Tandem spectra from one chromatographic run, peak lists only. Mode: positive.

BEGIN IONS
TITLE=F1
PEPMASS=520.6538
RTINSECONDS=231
327.204 7
283.176 8
239.150 10
221.140 27
199.123 7
178.117 9
177.113 58
175.098 8
168.107 7
164.104 6
155.097 7
146.095 7
134.091 8
133.086 100
131.070 10
117.092 12
102.067 8
89.060 55
END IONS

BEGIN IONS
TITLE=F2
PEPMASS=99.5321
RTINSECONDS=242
97.026 24
97.009 40
96.011 24
89.072 4
88.023 100
79.019 27
END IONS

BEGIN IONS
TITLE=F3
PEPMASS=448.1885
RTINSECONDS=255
448.190 100
357.868 27
348.411 36
314.870 27
313.131 35
298.168 25
294.361 23
293.047 23
254.167 36
237.136 31
225.071 23
209.139 26
205.002 41
186.989 34
161.117 37
159.117 31
133.091 63
89.058 26
END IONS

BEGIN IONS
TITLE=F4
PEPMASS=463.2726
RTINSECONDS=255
463.270 100
460.775 15
449.710 17
446.859 16
446.324 21
367.179 15
334.906 17
316.832 18
263.886 17
261.874 16
221.139 23
207.058 19
147.100 18
133.087 22
121.107 18
103.074 19
89.060 20
87.043 16
END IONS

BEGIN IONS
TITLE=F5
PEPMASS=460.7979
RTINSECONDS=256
459.270 58
447.172 60
421.240 72
366.837 51
284.774 47
283.181 43
232.871 47
191.132 64
187.114 73
177.112 58
167.076 56
155.072 61
147.116 93
133.089 100
129.090 52
117.097 67
103.076 95
87.079 47
END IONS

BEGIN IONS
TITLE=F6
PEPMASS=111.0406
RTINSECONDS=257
105.018 66
97.029 60
90.003 60
88.118 10
87.005 56
79.018 57
74.974 100
END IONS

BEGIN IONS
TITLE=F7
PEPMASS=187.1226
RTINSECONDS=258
187.122 100
134.935 16
END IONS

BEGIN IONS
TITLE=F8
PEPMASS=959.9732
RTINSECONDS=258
959.962 100
957.002 21
821.114 22
775.291 23
756.729 22
723.297 21
500.169 22
493.726 25
456.147 31
441.098 21
409.176 20
367.189 21
367.061 23
310.032 20
286.100 22
235.098 20
199.059 27
133.089 22
END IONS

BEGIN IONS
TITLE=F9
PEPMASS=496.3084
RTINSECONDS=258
496.312 34
494.273 32
435.185 24
349.180 44
348.278 24
290.195 29
243.868 23
237.136 30
218.098 30
215.130 30
203.123 23
199.092 33
177.114 27
147.102 25
133.086 100
103.074 63
89.061 39
87.080 29
END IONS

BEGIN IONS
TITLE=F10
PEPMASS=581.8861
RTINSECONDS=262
580.346 22
559.359 13
510.249 11
431.917 12
390.888 12
327.202 16
268.158 13
266.183 10
205.148 11
175.139 10
166.092 12
165.114 10
147.103 38
133.085 13
131.070 10
117.090 14
103.076 100
89.060 14
END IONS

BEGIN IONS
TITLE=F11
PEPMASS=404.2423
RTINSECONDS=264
404.239 100
369.892 17
368.890 19
364.049 13
361.818 16
352.876 13
339.897 18
319.928 17
283.092 13
266.951 15
265.842 17
222.886 14
219.896 14
203.068 15
174.102 18
133.084 20
123.117 13
103.077 26
END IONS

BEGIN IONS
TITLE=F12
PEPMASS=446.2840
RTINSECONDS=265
446.289 39
444.286 20
297.194 23
277.146 27
267.179 20
257.024 25
253.137 19
205.148 23
191.125 34
169.114 22
161.117 31
151.084 25
147.102 100
134.089 26
133.083 51
131.077 25
117.096 48
103.075 70
END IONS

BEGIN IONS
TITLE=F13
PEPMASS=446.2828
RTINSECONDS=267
404.411 32
376.909 30
335.858 28
333.810 30
280.939 41
202.126 37
195.103 31
177.111 49
173.083 31
167.097 38
164.157 34
158.118 33
147.102 100
133.087 57
117.089 81
103.076 61
90.066 29
89.060 34
END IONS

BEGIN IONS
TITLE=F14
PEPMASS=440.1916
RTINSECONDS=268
440.188 100
427.045 57
416.123 91
407.904 62
407.002 69
397.266 50
373.200 64
362.193 70
305.834 64
280.000 52
232.996 52
229.002 54
205.004 53
191.127 64
184.972 62
167.107 82
117.090 65
90.064 63
END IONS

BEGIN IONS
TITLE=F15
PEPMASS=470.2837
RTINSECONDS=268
470.279 100
467.804 23
467.269 17
462.939 8
393.352 9
370.883 8
295.152 8
253.155 8
239.134 7
209.138 9
161.114 14
147.103 16
146.093 9
133.081 9
103.106 10
103.096 9
103.075 20
89.059 18
END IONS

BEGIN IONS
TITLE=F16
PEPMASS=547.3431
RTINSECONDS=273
547.339 30
459.145 29
347.974 33
337.228 32
323.677 33
191.129 36
178.121 33
177.114 43
168.135 29
161.116 46
155.097 31
147.141 29
147.100 100
137.059 28
133.092 44
117.092 66
103.075 74
87.082 36
END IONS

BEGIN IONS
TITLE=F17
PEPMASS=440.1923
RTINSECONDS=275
438.318 38
437.913 49
435.251 38
431.678 43
431.176 100
409.049 45
395.037 39
343.663 53
334.163 40
289.082 72
275.009 69
257.998 42
235.166 72
233.064 40
233.001 73
206.138 44
89.060 70
80.055 45
END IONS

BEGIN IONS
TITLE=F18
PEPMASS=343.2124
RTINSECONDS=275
341.230 72
314.972 54
299.177 79
290.282 72
281.839 74
277.158 84
271.899 73
264.900 46
258.918 76
228.880 100
194.912 35
177.087 66
END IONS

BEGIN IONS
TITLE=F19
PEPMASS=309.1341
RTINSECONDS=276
309.132 100
307.159 2
297.924 5
291.170 3
288.930 7
287.919 6
279.932 7
267.111 4
262.099 5
236.935 4
234.896 4
205.085 4
182.060 7
177.115 6
177.094 3
162.065 5
119.050 5
117.089 5
END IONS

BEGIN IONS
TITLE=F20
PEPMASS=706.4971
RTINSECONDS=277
706.495 100
688.715 10
682.276 10
672.867 11
647.045 9
640.790 9
397.137 9
355.249 10
311.215 8
307.794 8
191.135 9
179.106 9
168.138 8
166.091 8
161.120 11
147.101 18
131.108 13
115.078 9
END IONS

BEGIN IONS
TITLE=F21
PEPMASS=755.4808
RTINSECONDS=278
755.476 100
753.443 4
751.981 3
726.444 4
655.475 3
598.853 4
504.516 3
440.089 3
432.815 3
432.756 4
395.097 4
385.248 3
335.071 4
327.172 3
253.165 5
131.106 3
119.102 5
103.074 7
END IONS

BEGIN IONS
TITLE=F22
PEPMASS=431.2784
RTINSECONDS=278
431.285 24
429.237 27
380.193 33
344.038 20
333.189 24
278.172 20
216.136 26
195.106 19
194.137 19
177.125 27
177.109 47
161.116 35
159.149 22
147.102 80
133.085 60
117.092 100
103.076 82
89.062 28
END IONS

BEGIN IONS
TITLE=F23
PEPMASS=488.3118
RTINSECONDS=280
297.185 11
235.150 10
233.137 13
221.133 13
205.147 12
191.124 21
189.112 12
177.113 53
161.119 31
158.094 15
147.103 45
133.087 54
127.076 12
117.091 50
104.077 13
103.077 100
101.060 14
89.060 36
END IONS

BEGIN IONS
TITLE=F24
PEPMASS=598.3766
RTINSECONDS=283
596.350 17
535.325 18
376.223 15
375.949 18
345.191 15
293.203 15
239.148 28
235.155 17
231.145 15
191.126 15
177.114 47
175.095 15
161.121 17
147.104 50
133.085 79
127.079 16
117.090 63
103.076 100
END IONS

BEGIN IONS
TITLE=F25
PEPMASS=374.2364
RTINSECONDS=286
374.237 100
372.249 8
356.882 5
352.142 6
348.862 5
335.171 5
330.274 2
322.233 3
320.222 13
300.885 3
287.836 10
287.025 10
267.843 9
242.923 4
181.079 3
END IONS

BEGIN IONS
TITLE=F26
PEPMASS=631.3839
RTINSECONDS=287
631.380 100
628.363 62
613.558 45
602.002 52
574.735 48
418.281 50
376.235 46
351.866 55
349.796 46
330.389 50
257.183 58
243.161 47
243.095 49
241.152 48
147.099 59
133.084 71
104.079 43
103.098 48
END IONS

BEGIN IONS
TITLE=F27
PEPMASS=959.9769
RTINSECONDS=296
958.002 50
927.804 50
922.006 65
900.568 71
864.089 57
857.976 61
799.473 65
795.997 67
767.788 57
766.108 82
690.656 55
656.696 100
632.713 59
620.137 70
593.259 51
584.952 86
279.092 53
193.087 67
END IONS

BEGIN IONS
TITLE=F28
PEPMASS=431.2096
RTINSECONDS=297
412.829 20
398.139 19
392.050 22
337.381 19
336.216 22
334.862 19
325.671 22
323.234 21
320.167 19
297.133 45
279.136 23
277.003 22
274.912 29
211.003 23
187.073 21
178.111 24
133.065 100
117.089 19
END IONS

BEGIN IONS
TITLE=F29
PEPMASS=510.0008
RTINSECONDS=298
508.010 29
507.499 100
507.313 33
506.966 41
498.524 40
461.832 27
460.817 31
455.479 29
455.107 32
433.951 27
383.217 35
321.944 37
307.296 30
285.183 29
219.121 32
150.974 26
133.088 40
117.092 41
END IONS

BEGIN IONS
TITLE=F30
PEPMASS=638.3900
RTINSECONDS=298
638.392 100
636.415 14
635.886 16
635.387 13
579.337 14
577.420 15
561.462 21
524.297 18
481.274 24
386.889 17
339.402 26
239.164 17
195.108 18
175.099 15
147.098 15
133.147 16
133.088 18
103.075 31
END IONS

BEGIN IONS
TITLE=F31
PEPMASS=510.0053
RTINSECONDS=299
507.498 100
507.320 33
502.190 42
500.505 32
498.483 51
496.829 33
486.131 38
471.751 31
446.850 34
442.950 32
386.850 34
386.466 40
339.372 43
334.918 41
305.155 54
286.959 34
177.109 48
133.088 34
END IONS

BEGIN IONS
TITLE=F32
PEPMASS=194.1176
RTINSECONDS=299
194.114 35
188.968 28
177.984 30
176.982 100
174.976 95
172.032 20
163.960 24
156.961 16
136.076 24
133.087 18
107.053 22
END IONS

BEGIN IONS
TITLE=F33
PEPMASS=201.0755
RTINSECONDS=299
201.073 100
197.253 12
189.080 13
183.016 8
177.076 7
165.164 5
159.972 8
111.987 10
END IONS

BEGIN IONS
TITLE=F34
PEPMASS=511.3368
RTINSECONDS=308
507.992 19
507.490 26
499.764 19
451.843 19
353.243 22
311.192 34
253.161 33
191.132 29
175.133 29
165.104 19
161.116 26
147.102 55
133.087 39
131.107 81
127.077 21
117.091 90
104.079 26
103.076 100
END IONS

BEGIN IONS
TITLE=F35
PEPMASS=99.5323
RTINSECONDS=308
97.030 100
91.128 10
88.025 28
END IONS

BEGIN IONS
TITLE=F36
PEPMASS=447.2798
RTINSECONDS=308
447.273 100
444.382 8
428.836 8
405.235 7
389.864 7
327.862 8
322.316 7
272.929 8
238.142 8
189.046 7
170.122 8
161.118 13
133.089 18
132.108 8
131.111 10
117.089 15
104.079 9
103.077 23
END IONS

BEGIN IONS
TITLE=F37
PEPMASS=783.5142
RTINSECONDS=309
783.507 100
781.549 2
779.693 1
700.913 2
687.717 1
685.430 1
652.675 1
621.357 1
617.944 1
576.268 1
565.813 1
463.253 1
409.041 1
342.209 1
288.173 2
283.180 1
251.083 1
103.076 1
END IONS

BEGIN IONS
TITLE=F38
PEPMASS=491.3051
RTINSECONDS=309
491.303 100
489.310 16
488.823 15
488.323 10
479.273 11
471.051 9
393.187 9
386.836 12
350.922 12
321.820 11
246.151 9
245.159 9
238.148 11
224.131 11
136.078 10
133.085 10
117.089 17
103.076 28
END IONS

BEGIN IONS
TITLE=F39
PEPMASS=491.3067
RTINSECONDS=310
491.308 100
488.303 19
482.220 19
468.886 23
456.239 25
331.009 19
297.177 20
285.834 30
280.924 21
251.190 23
221.139 19
191.132 39
178.158 19
161.110 20
134.086 20
133.084 44
129.095 24
103.075 44
END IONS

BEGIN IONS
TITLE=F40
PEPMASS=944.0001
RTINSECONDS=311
943.988 100
907.514 12
850.633 12
831.641 10
773.575 17
738.748 12
735.885 14
704.890 11
637.687 13
634.492 12
573.445 11
560.669 11
482.768 13
294.083 15
237.050 14
233.062 18
193.086 12
123.046 15
END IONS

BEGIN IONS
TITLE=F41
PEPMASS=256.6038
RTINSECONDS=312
254.097 80
245.098 100
236.086 68
227.082 50
219.003 18
213.933 20
203.110 16
199.010 22
195.141 15
177.091 25
169.051 39
158.994 15
155.000 18
136.086 19
135.078 59
133.062 17
119.084 15
98.993 16
END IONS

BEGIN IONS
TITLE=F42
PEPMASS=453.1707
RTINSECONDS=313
453.175 100
433.206 23
395.228 31
349.161 21
335.144 20
311.211 34
236.128 22
226.109 23
205.142 41
188.084 22
179.096 22
177.111 24
173.069 22
165.101 21
147.102 53
133.087 34
117.091 20
103.075 45
END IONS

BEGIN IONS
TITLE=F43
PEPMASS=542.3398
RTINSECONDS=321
542.334 100
540.363 10
539.838 8
498.496 7
435.256 6
254.185 6
223.160 7
221.142 9
178.122 7
177.113 30
173.103 6
165.109 7
161.122 14
147.103 43
133.085 27
117.092 46
103.077 25
81.033 5
END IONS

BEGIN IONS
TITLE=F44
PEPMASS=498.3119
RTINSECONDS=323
498.310 100
496.335 7
495.801 15
453.819 6
265.167 6
245.154 6
239.152 6
227.123 9
224.125 6
216.134 9
209.126 8
191.127 11
177.111 25
175.128 6
133.085 14
117.091 13
103.075 23
101.060 12
END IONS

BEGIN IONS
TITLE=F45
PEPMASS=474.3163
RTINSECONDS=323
445.285 25
383.275 28
255.159 27
253.168 23
192.132 52
189.151 23
177.111 46
175.180 22
165.103 28
161.119 60
147.101 91
145.098 22
133.087 76
131.106 57
117.091 73
103.078 100
89.060 43
87.083 24
END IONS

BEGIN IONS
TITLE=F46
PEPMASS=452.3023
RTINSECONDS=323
404.879 25
368.879 35
344.223 41
337.102 29
272.883 33
263.884 32
260.152 25
249.174 26
224.115 25
194.120 33
191.140 34
187.113 30
172.113 27
161.121 42
147.104 56
131.106 28
117.090 100
103.077 63
END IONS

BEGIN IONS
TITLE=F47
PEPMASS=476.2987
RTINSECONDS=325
476.293 100
473.281 14
375.210 12
359.208 11
343.213 16
247.087 16
225.107 12
221.068 13
206.150 12
199.093 15
191.130 14
173.117 14
165.098 13
147.102 16
133.086 45
117.095 25
103.075 57
89.060 15
END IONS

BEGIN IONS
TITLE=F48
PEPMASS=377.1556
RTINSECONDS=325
377.152 24
375.092 7
362.656 5
360.137 7
359.205 5
359.141 48
342.137 9
341.180 6
341.132 100
323.118 16
305.124 6
297.866 7
285.898 5
226.243 6
211.245 6
208.961 8
190.949 9
136.923 10
END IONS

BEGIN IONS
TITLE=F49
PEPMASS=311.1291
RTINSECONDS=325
311.127 100
309.138 4
308.911 4
293.267 2
290.895 6
275.922 3
260.107 8
239.148 6
197.047 4
167.145 5
142.937 5
116.997 5
81.072 7
END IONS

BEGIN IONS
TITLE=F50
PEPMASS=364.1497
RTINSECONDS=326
360.142 38
359.144 27
344.882 52
341.997 18
341.132 79
323.122 30
308.860 42
273.013 18
261.175 19
248.942 22
246.922 19
228.897 28
215.181 24
210.891 68
194.946 23
190.953 100
169.202 19
99.009 35
END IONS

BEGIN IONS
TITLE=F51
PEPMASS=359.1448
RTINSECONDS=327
359.140 100
357.346 6
344.881 4
343.149 5
342.135 7
341.131 97
324.126 5
323.123 15
306.105 4
305.110 8
277.214 4
263.915 4
243.929 4
208.962 21
190.975 4
190.952 20
172.941 12
136.923 6
END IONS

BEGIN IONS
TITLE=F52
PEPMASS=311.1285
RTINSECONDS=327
311.124 100
309.241 3
303.052 6
300.916 7
292.929 5
291.226 4
258.191 5
251.210 4
239.151 2
238.094 4
211.088 5
169.060 5
160.948 3
142.942 17
97.993 5
END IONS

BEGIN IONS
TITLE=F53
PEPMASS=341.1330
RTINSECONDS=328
341.131 100
339.289 6
339.256 10
338.960 3
338.701 4
323.242 4
323.116 7
305.108 6
267.056 3
263.178 3
227.022 4
210.958 4
209.180 3
208.958 6
190.956 16
163.073 3
156.969 3
136.923 3
END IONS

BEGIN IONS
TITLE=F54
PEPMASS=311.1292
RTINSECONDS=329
311.129 100
307.180 9
302.037 10
302.006 1
298.939 8
292.265 6
284.233 4
278.129 8
266.008 8
254.916 10
237.870 8
234.945 6
231.062 8
175.130 9
142.941 49
133.970 2
124.916 2
END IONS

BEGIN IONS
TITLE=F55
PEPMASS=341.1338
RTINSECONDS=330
341.134 100
339.192 23
331.225 10
325.219 17
323.117 28
320.128 30
306.110 16
305.112 29
292.846 20
279.189 20
252.910 19
234.114 17
208.964 16
189.125 12
184.070 10
172.943 34
163.079 14
END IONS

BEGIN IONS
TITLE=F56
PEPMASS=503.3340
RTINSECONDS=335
493.295 24
389.850 34
347.203 31
346.194 25
268.265 57
223.158 33
221.144 39
219.156 27
199.097 31
191.126 26
179.130 32
175.130 25
161.123 30
147.102 50
124.082 28
117.091 44
103.077 100
89.060 34
END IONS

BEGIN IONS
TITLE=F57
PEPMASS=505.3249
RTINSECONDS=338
503.420 57
503.320 66
502.807 46
494.832 29
473.049 28
469.929 26
268.264 45
247.087 26
241.118 30
239.157 31
195.119 28
193.114 27
180.115 29
162.119 28
147.101 91
133.086 98
131.105 46
117.090 100
END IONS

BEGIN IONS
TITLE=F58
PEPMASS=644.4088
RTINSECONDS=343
644.402 100
641.922 14
641.380 6
587.169 4
568.892 5
538.891 4
467.363 4
411.258 4
377.214 4
359.195 4
357.235 4
323.110 4
317.123 4
304.672 5
267.170 4
161.117 7
147.103 7
117.091 7
END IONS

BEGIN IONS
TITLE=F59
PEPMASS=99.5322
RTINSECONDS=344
97.030 40
88.022 100
80.995 34
END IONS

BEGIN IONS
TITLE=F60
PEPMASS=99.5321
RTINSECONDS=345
97.026 17
88.022 100
79.016 25
END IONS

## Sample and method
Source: Homo sapiens
Acquired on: maXis
Study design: Skin swabs from healthy women were analysed by LC-MS/MS to study chemical changes on facial skin relevant to a beauty product. Samples come from several skin sites (A and B series, sites 01-03) across panelists and plates, with blanks and a reference personal care product.
This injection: clinical group: healthy; material: facial skin swab; extract: ethanol-water 1:1; method: C18 reverse phase, ESI positive, maXis
Study: Shiseido skin samples
